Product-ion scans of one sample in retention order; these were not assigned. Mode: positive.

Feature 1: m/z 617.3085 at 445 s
{117.0872, 0.04},{259.0354, 0.05},{269.1405, 0.09},{315.0897, 0.09},{337.1023, 0.05},{389.1701, 0.07}
{561.2422, 0.08},{613.4183, 0.13},{613.9168, 0.09},{614.4239, 0.14},{614.9123, 0.04},{615.3812, 0.06}
{615.4274, 0.06},{617.3068, 1.00}

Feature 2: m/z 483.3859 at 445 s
{209.1336, 0.05},{270.0893, 0.07},{282.8919, 0.06},{330.8687, 0.05},{332.8156, 0.06},{338.1048, 0.06}
{423.2047, 0.06},{429.3480, 0.05},{451.1874, 0.07},{480.3969, 0.05},{480.5689, 0.07},{481.2868, 0.11}
{481.3636, 0.28},{483.3832, 1.00}

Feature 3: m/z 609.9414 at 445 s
{117.0924, 0.28},{157.1044, 0.37},{175.1413, 0.25},{215.1431, 0.20},{244.1660, 0.41},{247.1614, 0.25}
{276.2281, 0.20},{349.9950, 0.24},{481.3425, 0.23},{487.3294, 0.36},{523.8831, 0.25},{563.3918, 0.28}
{606.9662, 0.20},{608.3716, 1.00}

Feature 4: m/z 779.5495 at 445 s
{158.9597, 0.06},{189.1282, 0.08},{254.8965, 0.06},{322.8797, 0.06},{327.1409, 0.05},{337.0975, 0.09}
{400.8716, 0.05},{643.3827, 0.06},{775.4682, 0.06},{776.4752, 0.11},{776.5434, 0.05},{777.4667, 0.08}
{777.5436, 0.05},{779.5507, 1.00}

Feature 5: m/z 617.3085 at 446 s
{167.0553, 0.04},{179.0716, 0.05},{259.0320, 0.05},{269.1355, 0.08},{315.0922, 0.13},{331.0865, 0.05}
{337.1103, 0.05},{596.3794, 0.04},{613.4179, 0.10},{613.9236, 0.22},{614.4180, 0.14},{615.3973, 0.07}
{615.4418, 0.11},{617.3108, 1.00}

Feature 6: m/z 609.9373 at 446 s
{81.0315, 0.39},{117.0903, 0.35},{200.9527, 0.48},{246.8730, 0.20},{337.1031, 0.28},{351.2072, 0.22}
{447.3108, 0.22},{572.4029, 0.20},{575.3371, 0.24},{595.3235, 0.24},{607.4066, 0.44},{607.4553, 0.32}
{608.3724, 1.00},{608.4091, 0.49}

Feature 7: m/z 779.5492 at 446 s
{158.9612, 0.09},{218.9197, 0.07},{278.0127, 0.10},{337.1131, 0.17},{338.1162, 0.07},{467.2606, 0.09}
{711.9304, 0.08},{775.4821, 0.17},{776.4655, 0.11},{776.5185, 0.08},{776.5804, 0.07},{777.4819, 0.10}
{777.5212, 0.11},{779.5569, 1.00}

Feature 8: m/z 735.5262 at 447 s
{129.1262, 0.03},{150.1263, 0.04},{226.9522, 0.05},{308.0765, 0.06},{337.1020, 0.05},{368.9556, 0.04}
{421.2166, 0.04},{533.3621, 0.03},{556.4637, 0.07},{605.1632, 0.03},{730.4421, 0.03},{732.4373, 0.04}
{732.5825, 0.03},{735.5229, 1.00}

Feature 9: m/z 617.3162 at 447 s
{87.0438, 0.40},{177.0294, 0.37},{179.0611, 0.33},{186.9114, 0.35},{269.1383, 0.64},{315.0929, 0.72}
{333.1056, 0.34},{337.1064, 0.90},{351.1411, 0.37},{487.1712, 0.34},{505.3503, 0.46},{613.9219, 1.00}
{614.4162, 0.49},{615.4670, 0.35}

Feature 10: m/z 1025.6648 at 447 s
{87.0418, 0.11},{128.9459, 0.05},{163.0003, 0.06},{226.9521, 0.10},{265.1705, 0.04},{265.8911, 0.05}
{415.2557, 0.05},{762.6097, 0.05},{940.7054, 0.05},{980.6601, 0.09},{1013.0030, 0.05},{1021.6830, 0.06}
{1022.7504, 0.05},{1025.6646, 1.00}

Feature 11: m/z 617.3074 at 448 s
{128.9543, 0.04},{179.0662, 0.05},{315.0980, 0.04},{316.0937, 0.04},{337.0989, 0.04},{365.7080, 0.05}
{447.3181, 0.04},{561.2383, 0.12},{613.4137, 0.06},{613.9202, 0.12},{614.4260, 0.16},{615.3456, 0.04}
{615.4191, 0.08},{617.3063, 1.00}

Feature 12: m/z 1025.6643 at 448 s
{200.9521, 0.05},{218.9245, 0.05},{237.1759, 0.07},{445.2426, 0.05},{617.3244, 0.08},{647.3378, 0.05}
{930.4564, 0.05},{943.2552, 0.06},{979.6824, 0.09},{980.6469, 0.08},{1021.6874, 0.07},{1022.7382, 0.12}
{1023.6519, 0.06},{1025.6565, 1.00}

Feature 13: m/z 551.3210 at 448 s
{133.0844, 0.03},{183.1656, 0.03},{185.0134, 0.03},{221.1350, 0.03},{451.2643, 0.03},{452.2700, 0.03}
{477.2473, 0.07},{487.3589, 0.02},{493.2437, 0.03},{548.3167, 0.02},{548.3610, 0.03},{549.3029, 0.23}
{549.4156, 0.03},{551.3161, 1.00}

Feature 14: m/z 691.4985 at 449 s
{101.0719, 0.03},{175.1321, 0.03},{184.8827, 0.03},{246.8105, 0.03},{317.2164, 0.03},{337.0201, 0.03}
{445.3052, 0.03},{659.3579, 0.04},{688.4275, 0.07},{688.4695, 0.07},{689.3365, 0.05},{689.4302, 0.03}
{689.8839, 0.03},{691.4996, 1.00}

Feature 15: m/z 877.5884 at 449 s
{85.0271, 0.05},{144.0987, 0.05},{200.9520, 0.06},{204.1026, 0.04},{309.2795, 0.04},{365.1921, 0.05}
{507.3434, 0.05},{517.7480, 0.04},{764.9252, 0.05},{809.6318, 0.05},{873.5714, 0.05},{874.5910, 0.05}
{875.5698, 0.10},{877.5837, 1.00}

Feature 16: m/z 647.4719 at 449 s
{250.1232, 0.03},{337.1061, 0.58},{338.1068, 0.08},{353.3713, 0.03},{551.3156, 0.03},{571.3284, 0.03}
{586.4200, 0.03},{612.4129, 0.06},{627.4425, 0.03},{643.3986, 0.03},{644.4008, 0.04},{645.3975, 0.05}
{645.4638, 0.03},{647.4675, 1.00}

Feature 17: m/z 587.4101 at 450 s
{108.0838, 0.08},{115.0753, 0.14},{121.0698, 0.08},{174.1043, 0.07},{181.1983, 0.07},{297.1355, 0.08}
{495.3458, 0.07},{516.2697, 0.07},{519.3359, 0.09},{553.3157, 0.12},{584.4061, 0.11},{585.3864, 0.09}
{585.4422, 0.13},{587.4100, 1.00}

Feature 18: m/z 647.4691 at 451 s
{83.0852, 0.06},{149.0609, 0.05},{250.1152, 0.06},{337.1053, 0.91},{338.1100, 0.20},{486.5910, 0.05}
{525.8586, 0.05},{560.3536, 0.05},{611.4094, 0.05},{641.4128, 0.06},{644.4640, 0.05},{645.3602, 0.06}
{645.4567, 0.06},{647.4681, 1.00}

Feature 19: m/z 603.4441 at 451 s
{89.0589, 0.03},{185.1167, 0.05},{365.1388, 0.03},{389.2590, 0.03},{412.3261, 0.03},{499.2420, 0.09}
{506.2891, 0.03},{507.3063, 0.03},{527.2432, 0.07},{600.3671, 0.04},{601.3026, 0.09},{601.3756, 0.05}
{601.4059, 0.04},{603.4462, 1.00}

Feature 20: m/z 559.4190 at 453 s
{88.0497, 0.02},{153.0833, 0.02},{158.9676, 0.02},{159.0046, 0.02},{223.0668, 0.03},{266.1436, 0.03}
{282.1675, 0.02},{301.2186, 0.04},{325.1878, 0.03},{415.1942, 0.02},{469.3676, 0.03},{554.3802, 0.02}
{557.3332, 0.04},{559.4193, 1.00}

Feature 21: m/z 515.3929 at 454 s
{85.1015, 0.02},{161.0984, 0.01},{186.1236, 0.02},{206.1342, 0.02},{227.8799, 0.02},{243.0592, 0.01}
{264.9244, 0.02},{265.7759, 0.01},{357.2679, 0.02},{378.1843, 0.02},{450.3423, 0.02},{512.5096, 0.03}
{513.3544, 0.07},{515.3910, 1.00}

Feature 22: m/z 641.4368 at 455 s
{117.0894, 0.05},{175.1321, 0.06},{183.0636, 0.02},{271.1597, 0.02},{283.2672, 0.02},{325.1948, 0.14}
{337.1045, 0.09},{437.1853, 0.03},{447.3023, 0.02},{630.4398, 0.03},{638.9607, 0.03},{639.3759, 0.02}
{639.4153, 0.05},{641.4355, 1.00}

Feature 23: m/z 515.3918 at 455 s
{130.0464, 0.04},{149.0549, 0.05},{243.1448, 0.05},{246.2092, 0.04},{324.2563, 0.06},{325.2025, 0.09}
{337.1075, 0.04},{427.3131, 0.05},{444.2695, 0.04},{466.0642, 0.04},{496.2205, 0.05},{513.3209, 0.07}
{513.3854, 0.08},{515.3929, 1.00}

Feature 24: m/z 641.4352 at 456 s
{117.0843, 0.02},{175.1294, 0.02},{182.1254, 0.02},{244.1649, 0.03},{273.1839, 0.03},{325.2012, 0.10}
{326.2074, 0.03},{337.1011, 0.06},{630.9317, 0.02},{638.6125, 0.02},{638.9362, 0.03},{639.4058, 0.02}
{639.4591, 0.03},{641.4343, 1.00}

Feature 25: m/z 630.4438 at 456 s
{81.0297, 0.13},{99.0794, 0.13},{117.0903, 1.00},{175.1313, 0.31},{186.1220, 0.37},{187.1177, 0.20}
{226.9519, 0.17},{233.1759, 0.13},{244.1650, 0.24},{255.1742, 0.13},{302.7073, 0.16},{321.3283, 0.15}
{360.2609, 0.14},{597.3445, 0.16}

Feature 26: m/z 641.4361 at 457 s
{117.0896, 0.06},{155.0602, 0.01},{233.1754, 0.02},{244.1650, 0.03},{313.2082, 0.02},{325.1971, 0.04}
{331.2356, 0.02},{337.1061, 0.06},{387.2404, 0.01},{458.8770, 0.01},{551.8299, 0.02},{630.4613, 0.02}
{639.4602, 0.03},{641.4354, 1.00}

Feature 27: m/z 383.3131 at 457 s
{107.0844, 0.03},{109.0978, 0.03},{135.1202, 0.04},{185.8887, 0.02},{187.0498, 0.02},{223.0989, 0.02}
{240.2561, 0.02},{337.2862, 0.02},{338.1088, 0.03},{338.3425, 0.15},{364.8163, 0.03},{381.1279, 0.04}
{381.2967, 0.02},{383.3131, 1.00}

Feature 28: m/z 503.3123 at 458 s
{142.9408, 0.08},{178.0352, 0.05},{186.9144, 0.05},{216.0948, 0.05},{227.1298, 0.06},{243.0388, 0.18}
{315.0993, 0.04},{317.1056, 0.07},{373.1949, 0.11},{374.1823, 0.04},{429.2308, 0.14},{483.4039, 0.06}
{500.3528, 0.09},{503.3152, 1.00}

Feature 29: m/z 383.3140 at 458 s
{95.0842, 0.05},{141.1625, 0.06},{150.1304, 0.05},{195.1780, 0.08},{198.1619, 0.05},{268.2422, 0.06}
{324.6792, 0.04},{338.3404, 0.14},{339.3516, 0.04},{345.2386, 0.04},{358.1904, 0.04},{381.1316, 0.05}
{381.3156, 0.04},{383.3131, 1.00}

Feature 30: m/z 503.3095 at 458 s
{119.0876, 0.07},{141.0544, 0.08},{243.0371, 0.11},{309.2833, 0.22},{317.1103, 0.15},{345.1936, 0.11}
{365.1422, 0.09},{373.1705, 0.12},{429.2392, 0.20},{461.3511, 0.08},{500.3849, 0.12},{501.3583, 0.20}
{501.4214, 0.09},{503.3127, 1.00}

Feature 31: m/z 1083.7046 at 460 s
{207.1920, 0.51},{226.9539, 1.00},{319.1666, 0.48},{392.8875, 0.49},{519.2356, 0.48},{551.3214, 0.46}
{553.3185, 0.44},{765.3591, 0.65},{896.8954, 0.48},{998.6820, 0.56},{1047.4348, 0.46},{1061.6586, 0.46}
{1079.5759, 0.49},{1079.6743, 0.68}

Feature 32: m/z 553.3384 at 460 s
{87.0448, 0.04},{159.0164, 0.03},{315.3027, 0.03},{352.9034, 0.03},{400.3606, 0.03},{449.2470, 0.03}
{477.2460, 0.10},{495.2519, 0.08},{530.3676, 0.04},{550.6327, 0.06},{550.8721, 0.05},{551.3212, 1.00}
{551.6357, 0.03},{553.3380, 0.40}

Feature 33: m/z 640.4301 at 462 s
{115.0752, 0.07},{130.1038, 0.06},{186.1290, 0.12},{189.0012, 0.05},{325.1978, 0.25},{365.1108, 0.05}
{371.2546, 0.06},{501.3051, 0.06},{606.5756, 0.05},{630.9583, 0.05},{637.4315, 0.07},{638.3795, 0.06}
{638.5251, 0.08},{640.4277, 1.00}

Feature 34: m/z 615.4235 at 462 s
{133.0928, 0.07},{203.0610, 0.04},{287.1764, 0.05},{337.1109, 0.08},{384.2477, 0.05},{400.8953, 0.05}
{512.0057, 0.06},{553.3101, 0.05},{611.8774, 0.05},{612.3893, 0.15},{612.9141, 0.07},{613.3596, 0.05}
{613.4319, 0.16},{615.4293, 1.00}

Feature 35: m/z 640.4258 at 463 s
{115.0745, 0.05},{258.0517, 0.05},{283.2693, 0.06},{325.1950, 0.21},{327.2109, 0.05},{337.0952, 0.11}
{353.2373, 0.06},{505.3168, 0.05},{597.4222, 0.09},{607.1849, 0.05},{637.4276, 0.12},{637.9395, 0.06}
{638.4075, 0.06},{640.4278, 1.00}

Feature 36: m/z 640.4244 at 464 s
{243.1597, 0.05},{325.2014, 0.08},{326.1989, 0.06},{337.1024, 0.14},{414.8593, 0.04},{542.1921, 0.04}
{629.9617, 0.06},{635.0030, 0.04},{637.4076, 0.05},{637.9423, 0.04},{638.3058, 0.04},{638.3616, 0.04}
{638.4384, 0.08},{640.4261, 1.00}

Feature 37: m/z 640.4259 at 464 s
{81.0315, 0.04},{101.1006, 0.04},{117.0911, 0.05},{128.9390, 0.04},{139.1103, 0.06},{185.1141, 0.04}
{325.1964, 0.17},{326.1995, 0.08},{337.1049, 0.14},{338.0967, 0.04},{601.8682, 0.05},{637.3930, 0.08}
{637.8864, 0.05},{640.4256, 1.00}

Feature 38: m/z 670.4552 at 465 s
{90.9770, 0.04},{117.0885, 0.08},{184.8911, 0.06},{244.1799, 0.05},{365.1291, 0.07},{366.1359, 0.04}
{432.3235, 0.06},{541.6924, 0.04},{640.4368, 0.04},{641.3772, 0.05},{667.4966, 0.05},{668.3691, 0.05}
{668.4741, 0.10},{670.4579, 1.00}

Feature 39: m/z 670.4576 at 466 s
{117.0896, 0.08},{175.1364, 0.06},{233.1894, 0.05},{258.9111, 0.03},{365.1351, 0.05},{411.1430, 0.04}
{536.3804, 0.04},{651.4904, 0.03},{667.3665, 0.05},{667.4471, 0.07},{667.5057, 0.03},{668.4531, 0.04}
{668.4988, 0.08},{670.4580, 1.00}

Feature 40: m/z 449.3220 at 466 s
{119.0841, 0.09},{123.0794, 0.07},{158.9639, 0.07},{164.9316, 0.06},{303.2246, 0.06},{311.2498, 0.06}
{356.8390, 0.08},{376.1211, 0.07},{401.2758, 0.07},{429.3266, 0.07},{447.2548, 0.13},{447.2911, 0.16}
{447.3716, 0.06},{449.3275, 1.00}

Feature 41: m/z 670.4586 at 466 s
{117.0892, 0.03},{118.0932, 0.02},{158.9443, 0.02},{175.1290, 0.02},{291.2148, 0.03},{366.1050, 0.02}
{371.2468, 0.02},{447.3165, 0.02},{550.8491, 0.02},{667.4440, 0.07},{667.5244, 0.02},{667.9782, 0.10}
{668.4905, 0.04},{670.4584, 1.00}

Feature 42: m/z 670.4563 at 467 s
{117.0895, 0.03},{175.1352, 0.02},{186.1243, 0.02},{215.1437, 0.04},{271.1617, 0.01},{273.1941, 0.02}
{361.7439, 0.01},{365.1321, 0.02},{662.0829, 0.02},{667.4662, 0.02},{667.5207, 0.03},{667.9729, 0.02}
{668.4783, 0.04},{670.4594, 1.00}

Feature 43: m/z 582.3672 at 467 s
{87.0450, 0.07},{183.0683, 0.05},{185.1059, 0.04},{200.1189, 0.08},{226.9245, 0.05},{257.1674, 0.05}
{328.3767, 0.04},{365.2751, 0.04},{406.2307, 0.04},{559.3860, 0.05},{579.3770, 0.04},{580.3512, 0.06}
{580.4178, 0.06},{582.3702, 1.00}

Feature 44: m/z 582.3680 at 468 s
{87.0433, 0.04},{191.1079, 0.03},{229.1415, 0.03},{337.1165, 0.03},{400.8965, 0.04},{401.3040, 0.03}
{443.7579, 0.03},{494.2756, 0.05},{530.3325, 0.04},{560.3619, 0.03},{579.3759, 0.03},{579.4085, 0.08}
{579.8876, 0.04},{582.3688, 1.00}

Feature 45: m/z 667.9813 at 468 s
{81.0320, 0.18},{117.0867, 0.21},{175.1315, 0.20},{215.1405, 0.17},{255.1549, 0.19},{273.1835, 0.23}
{353.2819, 0.19},{365.1390, 0.27},{597.4130, 1.00},{598.4196, 0.29},{659.4548, 0.21},{663.4302, 0.17}
{665.3835, 0.18},{667.9866, 0.44}

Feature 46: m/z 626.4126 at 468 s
{86.1022, 0.09},{160.1148, 0.10},{216.9250, 0.12},{284.9242, 0.10},{325.1932, 0.12},{352.8931, 0.15}
{447.8300, 0.11},{489.3276, 0.10},{497.2364, 0.12},{581.2501, 0.12},{581.4061, 0.10},{623.3269, 0.12}
{623.4074, 0.12},{626.4103, 1.00}

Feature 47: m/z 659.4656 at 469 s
{81.0320, 0.36},{99.0810, 0.16},{117.0920, 1.00},{157.1027, 0.29},{175.1329, 0.45},{186.1241, 0.55}
{215.1460, 0.49},{233.1042, 0.17},{244.1618, 0.34},{273.1874, 0.23},{302.2067, 0.22},{505.3369, 0.18}
{656.4454, 0.27},{657.4887, 0.23}

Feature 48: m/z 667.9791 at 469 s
{117.0916, 1.00},{157.1048, 0.48},{215.1467, 0.72},{226.9516, 0.49},{273.1894, 0.50},{316.9808, 0.34}
{365.1379, 0.84},{389.2495, 0.42},{447.2987, 0.62},{563.3754, 0.42},{597.4207, 0.76},{598.4022, 0.35}
{665.4422, 0.58},{665.5038, 0.43}

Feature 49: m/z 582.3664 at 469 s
{87.0440, 0.14},{170.0943, 0.04},{184.8896, 0.09},{203.1283, 0.08},{287.1964, 0.05},{395.3701, 0.04}
{475.2819, 0.04},{491.9716, 0.05},{507.3238, 0.04},{559.3600, 0.04},{559.8612, 0.06},{579.3774, 0.05}
{579.9165, 0.08},{582.3689, 1.00}

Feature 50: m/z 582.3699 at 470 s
{123.0442, 0.06},{142.0666, 0.04},{157.1031, 0.05},{177.0176, 0.04},{185.1380, 0.05},{225.1051, 0.05}
{226.9514, 0.04},{244.8488, 0.04},{273.1787, 0.05},{368.3522, 0.05},{382.7453, 0.05},{497.6672, 0.05}
{580.4000, 0.10},{582.3677, 1.00}

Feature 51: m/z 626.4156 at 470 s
{158.9607, 0.11},{203.1385, 0.08},{313.1989, 0.08},{365.8504, 0.07},{447.2971, 0.07},{603.4197, 0.08}
{603.9207, 0.10},{610.4303, 0.09},{623.4301, 0.10},{623.4769, 0.16},{623.9263, 0.08},{624.3732, 0.08}
{624.4833, 0.09},{626.4113, 1.00}

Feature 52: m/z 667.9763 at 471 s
{117.0894, 0.75},{215.1476, 0.65},{233.1782, 0.32},{337.1078, 0.37},{365.1370, 0.31},{503.3238, 0.31}
{505.3295, 0.34},{619.3968, 0.31},{659.4523, 0.32},{664.4796, 0.25},{665.4283, 1.00},{665.4914, 0.41}
{666.4056, 0.26},{667.9760, 0.40}

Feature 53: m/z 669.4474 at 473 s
{115.0763, 0.14},{117.0905, 0.16},{186.1191, 0.09},{244.1619, 0.10},{365.1389, 0.18},{407.2025, 0.21}
{421.1118, 0.12},{528.2534, 0.13},{543.2307, 0.12},{603.4080, 0.10},{667.3824, 0.16},{667.4470, 0.18}
{667.5018, 0.23},{669.4517, 1.00}

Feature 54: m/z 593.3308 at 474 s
{168.0386, 0.13},{254.9064, 0.11},{283.2483, 0.12},{284.9040, 0.12},{333.1747, 0.12},{382.2480, 0.13}
{437.2042, 0.11},{441.2985, 0.10},{537.2606, 0.12},{590.3858, 0.17},{590.4169, 0.19},{590.9044, 0.24}
{591.3995, 0.35},{593.3298, 1.00}

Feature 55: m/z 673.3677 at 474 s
{226.9512, 0.04},{407.2037, 0.12},{443.1800, 0.05},{499.2422, 0.03},{543.2338, 0.04},{617.3031, 0.03}
{669.4487, 0.20},{669.8952, 0.04},{669.9496, 0.60},{670.3649, 0.05},{670.4539, 0.95},{670.9576, 0.66}
{671.4564, 0.24},{673.3697, 1.00}

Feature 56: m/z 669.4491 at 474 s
{185.1127, 0.06},{221.0479, 0.05},{226.9497, 0.05},{277.0796, 0.04},{302.2024, 0.05},{307.1475, 0.05}
{365.1425, 0.06},{407.2067, 0.13},{563.3793, 0.04},{666.4520, 0.04},{667.3973, 0.05},{667.4820, 0.05}
{667.5121, 0.08},{669.4464, 1.00}

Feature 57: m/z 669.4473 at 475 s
{115.0778, 0.04},{157.0997, 0.03},{175.1358, 0.05},{243.1592, 0.05},{294.9439, 0.04},{325.1972, 0.05}
{659.9660, 0.04},{666.3491, 0.04},{666.4927, 0.07},{666.9662, 0.05},{667.3779, 0.03},{667.4214, 0.04}
{667.4771, 0.08},{669.4471, 1.00}

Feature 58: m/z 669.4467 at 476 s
{185.1176, 0.05},{211.1021, 0.05},{277.0706, 0.06},{325.1998, 0.08},{407.2051, 0.04},{633.4408, 0.05}
{649.7625, 0.05},{666.4053, 0.09},{666.4565, 0.06},{666.9777, 0.11},{667.0942, 0.06},{667.4553, 0.07}
{667.5178, 0.07},{669.4451, 1.00}

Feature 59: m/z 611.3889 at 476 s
{87.0410, 0.12},{134.9988, 0.06},{226.9561, 0.06},{251.1544, 0.06},{336.9214, 0.08},{337.1046, 0.08}
{345.2247, 0.06},{541.8316, 0.07},{588.8918, 0.09},{608.3959, 0.10},{608.9007, 0.06},{609.3565, 0.08}
{609.4118, 0.15},{611.3875, 1.00}

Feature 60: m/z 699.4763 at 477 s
{127.0813, 0.02},{175.1280, 0.03},{186.9752, 0.02},{226.9492, 0.05},{233.1723, 0.02},{244.1721, 0.02}
{337.1100, 0.04},{540.4698, 0.06},{689.0054, 0.02},{696.9948, 0.05},{697.3575, 0.02},{697.4586, 0.03}
{697.5070, 0.07},{699.4766, 1.00}

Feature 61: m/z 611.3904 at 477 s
{87.0422, 0.12},{117.0894, 0.06},{200.9481, 0.05},{309.1729, 0.04},{337.1081, 0.09},{421.3454, 0.04}
{507.2493, 0.05},{588.3389, 0.07},{608.3742, 0.06},{608.9102, 0.05},{609.3228, 0.10},{609.3795, 0.08}
{609.4194, 0.11},{611.3928, 1.00}

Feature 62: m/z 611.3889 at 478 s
{87.0448, 0.08},{193.0520, 0.03},{200.1232, 0.03},{203.1329, 0.03},{229.1422, 0.07},{293.1643, 0.03}
{307.2354, 0.03},{406.9182, 0.03},{608.4028, 0.03},{608.9084, 0.07},{609.3434, 0.04},{609.4089, 0.05}
{609.4640, 0.03},{611.3915, 1.00}

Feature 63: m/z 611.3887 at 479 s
{87.0431, 0.14},{162.9978, 0.03},{169.0869, 0.03},{215.1447, 0.03},{229.1461, 0.04},{342.1952, 0.03}
{417.4880, 0.03},{588.3946, 0.04},{608.3831, 0.03},{608.9091, 0.06},{609.3530, 0.04},{609.4137, 0.08}
{609.5532, 0.03},{611.3914, 1.00}

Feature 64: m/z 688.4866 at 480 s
{81.0306, 0.21},{117.0904, 1.00},{157.1051, 0.25},{175.1319, 0.44},{186.1249, 0.41},{215.1479, 0.66}
{233.1740, 0.28},{244.1649, 0.25},{273.1906, 0.32},{291.2243, 0.22},{302.2079, 0.15},{389.2424, 0.15}
{679.4523, 0.16},{685.4700, 0.25}

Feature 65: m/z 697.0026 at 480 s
{117.0885, 1.00},{175.1308, 0.43},{233.1781, 0.42},{302.2059, 0.45},{313.2076, 0.42},{331.2101, 0.47}
{339.1866, 0.37},{389.2542, 0.45},{429.2813, 0.46},{621.4178, 0.53},{688.5060, 0.75},{688.9909, 0.44}
{693.3813, 0.53},{695.4722, 0.48}

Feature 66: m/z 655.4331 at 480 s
{87.0463, 0.11},{287.1813, 0.07},{320.8611, 0.07},{337.1048, 0.37},{338.1106, 0.20},{585.3106, 0.08}
{585.4149, 0.67},{586.4192, 0.18},{587.4144, 0.16},{607.3979, 0.15},{652.4179, 0.16},{653.3703, 0.07}
{653.4048, 0.09},{655.4363, 1.00}

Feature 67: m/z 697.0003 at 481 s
{117.0875, 0.32},{157.1106, 0.27},{186.1254, 0.27},{215.1443, 0.47},{273.1935, 0.29},{291.2152, 0.25}
{331.2039, 0.22},{371.2443, 0.39},{427.3147, 0.23},{447.2921, 0.24},{448.3117, 0.21},{563.3710, 0.24}
{689.9877, 0.21},{696.9925, 1.00}

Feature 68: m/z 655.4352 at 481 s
{90.9765, 0.13},{117.0926, 0.08},{244.1643, 0.06},{257.9192, 0.06},{258.1624, 0.07},{321.1593, 0.06}
{337.1092, 0.08},{338.1092, 0.30},{585.4140, 0.53},{586.4175, 0.21},{607.3975, 0.14},{652.4075, 0.06}
{653.4527, 0.10},{655.4315, 1.00}

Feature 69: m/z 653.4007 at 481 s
{107.9737, 0.05},{184.8888, 0.05},{207.0949, 0.05},{337.0095, 0.06},{337.1021, 1.00},{338.1104, 0.34}
{339.1043, 0.04},{508.7704, 0.05},{585.4146, 0.26},{586.4191, 0.11},{607.3994, 0.07},{650.3822, 0.05}
{651.4034, 0.07},{651.4792, 0.07}

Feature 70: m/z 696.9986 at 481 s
{117.0923, 0.37},{175.1363, 0.17},{273.1854, 0.14},{302.6994, 0.20},{332.2328, 0.18},{389.2578, 0.16}
{429.2839, 0.13},{445.2838, 0.17},{561.3607, 0.16},{679.4581, 0.14},{688.5057, 0.13},{693.5135, 0.15}
{694.4615, 0.13},{697.0017, 1.00}

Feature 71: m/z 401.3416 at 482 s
{126.1370, 0.07},{145.1064, 0.09},{149.1303, 0.09},{159.0759, 0.08},{172.0916, 0.08},{175.1113, 0.09}
{191.1794, 0.09},{199.0712, 0.09},{291.2654, 0.12},{365.3142, 0.14},{384.3236, 0.11},{399.2440, 0.06}
{399.3102, 0.40},{401.3386, 1.00}

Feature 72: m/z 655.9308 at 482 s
{184.8845, 0.18},{258.1667, 0.20},{337.1046, 0.25},{338.1066, 0.30},{372.7729, 0.20},{585.4127, 0.40}
{586.4145, 0.44},{652.0689, 0.26},{652.3944, 0.31},{653.1133, 0.22},{653.4153, 0.36},{653.4623, 0.24}
{654.4219, 0.37},{655.9308, 1.00}

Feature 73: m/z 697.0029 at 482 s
{81.0311, 0.79},{115.0754, 0.66},{117.0890, 0.78},{175.1310, 0.75},{186.1279, 1.00},{243.1620, 0.46}
{244.1645, 0.93},{273.1868, 0.51},{302.7135, 0.74},{311.2948, 0.94},{329.1914, 0.53},{331.2240, 0.53}
{621.4168, 0.58},{679.4595, 0.74}

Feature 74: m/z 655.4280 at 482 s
{85.1033, 0.31},{101.0576, 0.17},{200.1000, 0.17},{305.1542, 0.37},{313.8877, 0.17},{337.1036, 0.71}
{338.1094, 1.00},{449.3124, 0.18},{552.6075, 0.18},{585.4099, 0.38},{586.4131, 0.19},{631.4302, 0.22}
{652.4175, 0.49},{653.4465, 0.31}

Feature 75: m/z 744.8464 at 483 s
{226.9541, 0.19},{237.1709, 0.11},{287.2053, 0.13},{329.1943, 0.11},{356.2178, 0.10},{364.2394, 0.10}
{389.2616, 0.10},{601.4193, 0.10},{698.6517, 0.14},{698.9719, 0.15},{741.4467, 0.10},{741.4893, 0.15}
{743.2072, 0.15},{744.8443, 1.00}

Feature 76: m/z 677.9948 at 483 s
{87.0433, 0.07},{108.0875, 0.08},{117.0978, 0.05},{200.9532, 0.05},{219.8802, 0.06},{226.9525, 0.06}
{233.1822, 0.06},{337.1079, 0.32},{338.1081, 0.16},{365.1365, 1.00},{366.1409, 0.19},{648.3763, 0.06}
{675.4593, 0.05},{675.9507, 0.07}

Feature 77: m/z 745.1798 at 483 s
{117.0954, 0.08},{200.9636, 0.10},{227.1290, 0.08},{248.1418, 0.08},{337.1151, 0.09},{458.2933, 0.09}
{569.5672, 0.09},{638.2401, 0.08},{640.4280, 0.07},{716.7469, 0.08},{741.5386, 0.08},{743.1971, 0.12}
{743.5223, 0.20},{745.1829, 1.00}

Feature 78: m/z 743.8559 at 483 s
{117.0875, 0.78},{226.9526, 1.00},{309.1205, 0.52},{409.2717, 0.82},{414.2578, 0.48},{496.3175, 0.51}
{560.5039, 0.56},{607.4549, 0.60},{681.5976, 0.48},{698.9777, 0.70},{709.4736, 0.92},{721.4432, 0.51}
{737.5158, 0.55},{741.5104, 0.53}

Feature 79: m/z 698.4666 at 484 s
{99.0790, 0.06},{101.0973, 0.05},{233.1739, 0.08},{271.1422, 0.05},{331.2277, 0.06},{429.2793, 0.05}
{679.4611, 0.08},{695.3890, 0.05},{695.4253, 0.07},{695.4825, 0.15},{696.0004, 0.05},{696.4831, 0.07}
{696.7729, 0.06},{698.4698, 1.00}

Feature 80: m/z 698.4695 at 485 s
{99.0783, 0.04},{135.1159, 0.03},{253.1477, 0.03},{302.2108, 0.08},{389.2737, 0.03},{395.3406, 0.03}
{430.9171, 0.04},{437.8078, 0.03},{448.2995, 0.03},{505.3242, 0.03},{679.4567, 0.04},{695.4657, 0.08}
{696.4870, 0.05},{698.4700, 1.00}

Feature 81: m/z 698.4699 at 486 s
{185.1178, 0.09},{186.1141, 0.03},{215.1453, 0.06},{226.9494, 0.05},{329.2415, 0.04},{331.2285, 0.04}
{427.2775, 0.03},{448.3132, 0.03},{579.7383, 0.03},{660.4695, 0.03},{694.4605, 0.04},{695.4753, 0.09}
{696.4732, 0.09},{698.4695, 1.00}

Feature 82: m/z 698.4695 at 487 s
{347.8210, 0.05},{401.3460, 0.06},{563.3824, 0.06},{614.8591, 0.07},{628.9030, 0.07},{637.3748, 0.11}
{683.6075, 0.08},{694.4595, 0.08},{695.4531, 0.10},{695.9849, 0.16},{696.4809, 0.09},{696.5395, 0.07}
{696.6793, 0.05},{698.4637, 1.00}

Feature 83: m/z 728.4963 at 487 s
{107.9397, 0.04},{117.0885, 0.10},{175.1324, 0.05},{685.4308, 0.07},{724.6122, 0.09},{724.9383, 0.10}
{724.9868, 0.05},{725.4838, 0.12},{725.6054, 0.09},{725.7238, 0.04},{725.8459, 0.07},{726.0222, 0.05}
{726.5203, 0.09},{728.4985, 1.00}

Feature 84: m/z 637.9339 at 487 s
{87.0435, 1.00},{200.1214, 0.61},{203.1235, 0.43},{226.9528, 0.89},{261.0821, 0.41},{325.2008, 0.81}
{329.2442, 0.41},{335.2192, 0.38},{337.1097, 0.40},{539.1561, 0.34},{634.5401, 0.41},{635.4239, 0.68}
{636.3682, 0.39},{636.4062, 0.44}

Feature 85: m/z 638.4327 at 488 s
{87.0422, 1.00},{175.1325, 0.37},{226.9499, 0.32},{325.1937, 0.57},{337.0993, 0.75},{341.1916, 0.33}
{430.8996, 0.31},{504.9637, 0.30},{539.8841, 0.32},{617.4122, 0.32},{635.3961, 0.44},{635.4973, 0.32}
{636.3986, 0.41},{638.4319, 0.84}

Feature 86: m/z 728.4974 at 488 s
{117.0899, 0.04},{215.1488, 0.03},{244.1657, 0.02},{279.1978, 0.02},{724.6015, 0.04},{724.9637, 0.04}
{725.3615, 0.02},{725.4836, 0.03},{725.6150, 0.04},{725.8191, 0.03},{725.8555, 0.03},{726.0123, 0.03}
{726.5278, 0.06},{728.4972, 1.00}

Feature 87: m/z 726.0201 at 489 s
{74.9404, 0.08},{87.0432, 0.09},{117.0909, 0.28},{279.1117, 0.09},{302.7065, 0.13},{365.1365, 0.12}
{389.2517, 0.16},{722.5543, 0.08},{723.3936, 0.34},{723.5943, 1.00},{724.2217, 0.12},{724.3968, 0.18}
{724.4680, 0.29},{726.0128, 0.14}

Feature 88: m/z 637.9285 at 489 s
{87.0426, 0.97},{149.0650, 0.44},{158.9628, 1.00},{179.1192, 0.52},{200.1249, 0.46},{226.9520, 0.47}
{325.1956, 0.86},{337.1056, 0.74},{603.4220, 0.51},{617.4064, 0.43},{635.3348, 0.43},{635.4110, 0.80}
{635.4341, 0.92},{636.4093, 0.48}

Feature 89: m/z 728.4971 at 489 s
{117.0904, 0.03},{175.1285, 0.03},{215.1426, 0.02},{244.1642, 0.02},{717.5044, 0.01},{718.5085, 0.01}
{724.6045, 0.02},{724.9646, 0.05},{725.4954, 0.04},{725.8163, 0.02},{726.0184, 0.06},{726.1548, 0.02}
{726.5154, 0.06},{728.4985, 1.00}

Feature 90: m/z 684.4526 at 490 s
{87.0433, 0.09},{117.0892, 0.06},{224.9882, 0.06},{226.9515, 0.07},{366.1516, 0.09},{621.4109, 0.06}
{647.4469, 0.07},{661.4408, 0.08},{680.4729, 0.06},{680.9478, 0.11},{681.4405, 0.16},{681.9619, 0.09}
{682.4779, 0.21},{684.4576, 1.00}

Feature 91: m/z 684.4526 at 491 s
{215.1455, 0.08},{229.1435, 0.04},{258.1581, 0.05},{287.6817, 0.04},{337.1075, 0.05},{365.1383, 0.08}
{367.1499, 0.04},{543.4195, 0.04},{679.4564, 0.05},{680.9413, 0.06},{681.4868, 0.05},{681.6460, 0.04}
{682.6561, 0.04},{684.4515, 1.00}

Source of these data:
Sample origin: Homo sapiens
Instrument: maXis
Material: feces
Study: Danone fermentation study
Tags: fecal, fermentation, fermented foods
